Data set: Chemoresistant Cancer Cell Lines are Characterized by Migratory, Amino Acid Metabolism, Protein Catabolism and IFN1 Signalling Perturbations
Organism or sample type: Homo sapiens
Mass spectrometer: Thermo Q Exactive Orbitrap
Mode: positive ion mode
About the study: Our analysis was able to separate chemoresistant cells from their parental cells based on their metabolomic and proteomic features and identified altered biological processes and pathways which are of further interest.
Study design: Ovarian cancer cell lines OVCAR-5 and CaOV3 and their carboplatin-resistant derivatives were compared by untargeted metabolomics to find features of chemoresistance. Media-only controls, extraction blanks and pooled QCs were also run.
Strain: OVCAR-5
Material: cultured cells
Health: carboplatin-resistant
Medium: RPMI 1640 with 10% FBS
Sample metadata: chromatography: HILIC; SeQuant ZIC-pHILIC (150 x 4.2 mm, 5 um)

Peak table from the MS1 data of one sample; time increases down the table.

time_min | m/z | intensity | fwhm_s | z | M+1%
10.74 | 214.100 | 2.3e6 | 15 | - | -
10.74 | 311.965 | 2.0e6 | 16 | - | -
10.74 | 343.154 | 1.7e6 | 9 | - | -
10.74 | 326.109 | 1.7e6 | 9 | - | -
10.74 | 456.206 | 1.5e6 | 14 | - | -
10.74 | 285.179 | 1.0e6 | 10 | - | -
10.74 | 457.205 | 9.5e5 | 11 | - | -
10.74 | 212.134 | 8.2e5 | 6 | - | -
10.74 | 114.092 | 6.9e5 | 17 | - | -
10.74 | 276.069 | 6.7e5 | 6 | - | -
10.75 | 119.084 | 3.2e6 | 14 | - | -
10.75 | 309.967 | 2.2e6 | 12 | - | -
10.75 | 174.124 | 2.0e6 | 14 | - | -
10.75 | 235.165 | 1.7e6 | 7 | - | -
10.75 | 405.807 | 1.2e6 | 12 | 2 | 62
10.75 | 535.198 | 1.0e6 | 13 | - | -
10.75 | 346.092 | 9.0e5 | 5 | - | -
10.75 | 297.087 | 7.9e5 | 8 | - | -
10.75 | 118.738 | 7.5e5 | 7 | - | -
10.77 | 132.062 | 2.8e6 | 15 | - | -
10.77 | 235.050 | 2.8e6 | 13 | - | -
10.77 | 188.128 | 1.3e6 | 15 | - | -
10.77 | 400.898 | 7.6e5 | 22 | - | -
10.77 | 150.113 | 6.6e5 | 10 | - | -
10.78 | 223.033 | 3.6e6 | 14 | - | -
10.78 | 324.110 | 2.5e6 | 14 | - | -
10.78 | 455.205 | 2.1e6 | 13 | - | -
10.78 | 358.270 | 1.8e6 | 21 | - | -
10.78 | 285.241 | 1.1e6 | 30 | - | -
10.78 | 258.109 | 8.4e5 | 25 | - | -
10.78 | 105.957 | 6.4e5 | 11 | - | -
10.80 | 237.048 | 1.7e6 | 15 | - | -
10.80 | 154.084 | 1.6e6 | 13 | - | -
10.80 | 458.203 | 9.4e5 | 11 | - | -
10.81 | 132.144 | 1.8e6 | 15 | - | -
10.81 | 144.959 | 1.6e6 | 18 | - | -
10.83 | 118.054 | 2.7e6 | 12 | - | -
10.83 | 118.122 | 1.7e6 | 16 | - | -
10.83 | 212.058 | 1.1e6 | 5 | - | -
10.83 | 324.826 | 8.8e5 | 7 | - | -
10.83 | 413.289 | 7.3e5 | 8 | - | -
10.83 | 92.058 | 6.8e5 | 101 | - | -
10.84 | 176.066 | 1.4e6 | 15 | - | -
10.86 | 557.180 | 1.0e6 | 17 | - | -
10.86 | 190.082 | 1.0e6 | 15 | - | -
10.86 | 336.177 | 7.4e5 | 15 | - | -
10.86 | 324.866 | 6.5e5 | 5 | - | -
10.87 | 504.328 | 1.1e6 | 9 | - | -
10.87 | 403.112 | 5.8e5 | 15 | - | -
10.89 | 445.165 | 3.0e6 | 36 | - | -
10.89 | 170.042 | 8.5e5 | 17 | - | -
10.89 | 192.024 | 6.9e5 | 11 | - | -
10.89 | 90.091 | 6.6e5 | 61 | - | -
10.90 | 323.851 | 2.3e6 | 89 | - | -
10.92 | 102.066 | 1.2e6 | 9 | - | -
10.95 | 144.998 | 1.8e6 | 50 | - | -
10.95 | 160.108 | 6.8e5 | 15 | - | -
10.96 | 145.028 | 1.3e6 | 51 | - | -
10.96 | 349.766 | 8.0e5 | 28 | - | -
10.96 | 147.029 | 5.8e5 | 27 | - | -
10.96 | 157.097 | 5.5e5 | 6 | - | -
10.96 | 217.033 | 5.5e5 | 10 | - | -
10.98 | 191.103 | 1.3e6 | 19 | - | -
10.98 | 222.113 | 6.3e5 | 6 | - | -
10.98 | 144.102 | 5.9e5 | 16 | - | -
10.99 | 144.964 | 2.3e6 | 5 | - | -
10.99 | 145.004 | 2.1e6 | 9 | - | -
10.99 | 285.817 | 1.2e6 | 48 | - | -
10.99 | 146.961 | 1.1e6 | 14 | - | -
10.99 | 147.002 | 9.1e5 | 8 | - | -
10.99 | 322.828 | 7.0e5 | 15 | - | -
10.99 | 216.080 | 7.0e5 | 29 | - | -
10.99 | 225.132 | 7.0e5 | 10 | - | -
10.99 | 133.027 | 6.6e5 | 4 | - | -
11.01 | 106.050 | 2.4e6 | 13 | - | -
11.01 | 205.082 | 1.8e6 | 14 | - | -
11.01 | 178.086 | 1.6e6 | 16 | - | -
11.01 | 372.751 | 9.2e5 | 29 | - | -
11.01 | 150.081 | 9.0e5 | 4 | - | -
11.01 | 446.169 | 6.0e5 | 30 | - | -
11.03 | 146.968 | 1.6e6 | 75 | - | -
11.03 | 506.708 | 1.2e6 | 23 | - | -
11.04 | 104.959 | 6.9e5 | 22 | - | -
11.06 | 102.055 | 1.3e6 | 16 | - | -
11.06 | 112.051 | 1.0e6 | 8 | - | -
11.06 | 149.064 | 8.7e5 | 20 | - | -
11.06 | 227.187 | 7.6e5 | 26 | - | -
11.06 | 462.350 | 6.7e5 | 12 | - | -
11.06 | 231.134 | 6.4e5 | 16 | - | -
11.07 | 139.050 | 2.5e6 | 17 | - | -
11.07 | 504.709 | 2.2e6 | 26 | - | -
11.07 | 502.711 | 2.2e6 | 36 | - | -
11.07 | 281.820 | 1.8e6 | 67 | - | -
11.07 | 144.935 | 1.3e6 | 57 | - | -
11.07 | 238.915 | 1.3e6 | 39 | - | -
11.07 | 367.160 | 6.1e5 | 10 | - | -
11.09 | 212.897 | 1.1e6 | 72 | - | -
11.09 | 414.781 | 9.2e5 | 57 | - | -
11.09 | 175.119 | 8.7e5 | 36 | - | -
11.09 | 147.003 | 6.6e5 | 13 | - | -
